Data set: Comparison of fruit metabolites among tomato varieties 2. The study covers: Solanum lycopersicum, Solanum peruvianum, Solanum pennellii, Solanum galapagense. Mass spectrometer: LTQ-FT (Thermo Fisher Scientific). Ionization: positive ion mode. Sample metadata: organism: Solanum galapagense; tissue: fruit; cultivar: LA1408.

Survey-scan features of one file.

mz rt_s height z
265.954 8 5.2e4 -
548.272 8 9.9e3 -
553.267 11 2.6e4 -
1080.901 11 5.7e3 -
267.951 13 5.9e4 -
267.948 21 6.0e3 -
1361.269 22 1.3e4 -
1495.781 22 9.1e3 -
810.846 22 6.1e3 -
570.316 22 5.9e3 -
310.007 22 5.0e3 -
378.031 24 8.0e3 -
553.599 25 2.7e4 -
377.043 25 8.8e3 -
540.604 25 4.8e3 -
376.028 25 4.0e3 -
309.005 27 5.3e4 -
380.034 27 1.7e4 -
310.998 27 9.7e3 -
811.887 27 8.6e3 -
812.926 27 7.8e3 -
266.958 27 6.6e3 -
553.587 27 6.6e3 -
835.415 28 6.1e3 -
810.467 31 5.7e3 -
235.175 31 3.7e3 -
610.315 33 3.8e3 -
553.599 34 2.6e4 -
821.411 37 9.9e3 -
1219.584 37 6.7e3 -
812.408 37 5.3e3 -
269.949 39 1.4e4 -
1123.639 39 4.5e3 -
308.009 39 3.9e3 -
818.397 39 3.8e3 -
1147.125 41 7.1e3 -
811.381 44 8.1e3 -
553.933 45 1.3e4 -
570.331 50 1.7e4 -
308.010 50 4.1e3 -
376.040 51 5.0e4 -
267.951 54 6.0e4 -
1114.570 54 1.0e4 -
415.450 56 1.5e4 -
579.271 56 9.4e3 -
235.179 58 3.3e4 -
553.267 59 3.8e4 -
553.935 59 1.5e4 -
1139.671 59 1.2e4 -
378.031 59 7.9e3 -
380.029 59 5.5e3 -
311.002 61 7.9e4 -
265.954 61 7.8e4 -
540.614 61 3.8e4 3
236.184 61 3.6e4 -
810.435 61 3.4e4 -
819.420 61 3.4e4 -
312.999 61 2.0e4 -
269.948 61 1.9e4 -
380.034 61 1.7e4 -
553.253 61 1.7e4 -
641.272 61 1.4e4 -
376.034 61 1.2e4 -
609.242 61 1.1e4 -
1119.741 61 1.0e4 -
1123.640 61 1.0e4 -
818.897 61 8.4e3 -
309.001 61 5.6e3 -
378.036 62 6.5e4 -
311.002 62 5.7e4 -
810.469 62 8.5e3 -
376.039 64 5.8e4 -
570.327 64 2.6e4 1
311.992 64 2.3e4 -
309.987 64 5.6e3 -
812.929 65 8.0e3 -
265.955 70 4.8e4 -
610.244 71 3.7e3 -
818.395 73 4.8e3 -
810.970 74 3.5e3 -
313.993 76 1.4e4 -
1102.666 77 1.1e4 -
641.272 77 1.1e4 -
1119.738 77 9.5e3 -
1362.262 77 8.2e3 -
1360.764 77 6.8e3 -
570.316 77 5.9e3 -
1103.708 81 1.5e4 -
811.886 81 6.2e3 -
821.905 81 5.8e3 -
553.598 82 2.5e4 -
415.450 82 1.2e4 -
1114.563 82 1.2e4 -
1101.661 82 1.0e4 -
818.895 82 6.3e3 -
267.951 84 6.0e4 -
540.613 84 3.4e4 -
415.199 84 2.0e4 -
558.588 84 6.5e3 -
380.033 85 1.6e4 -
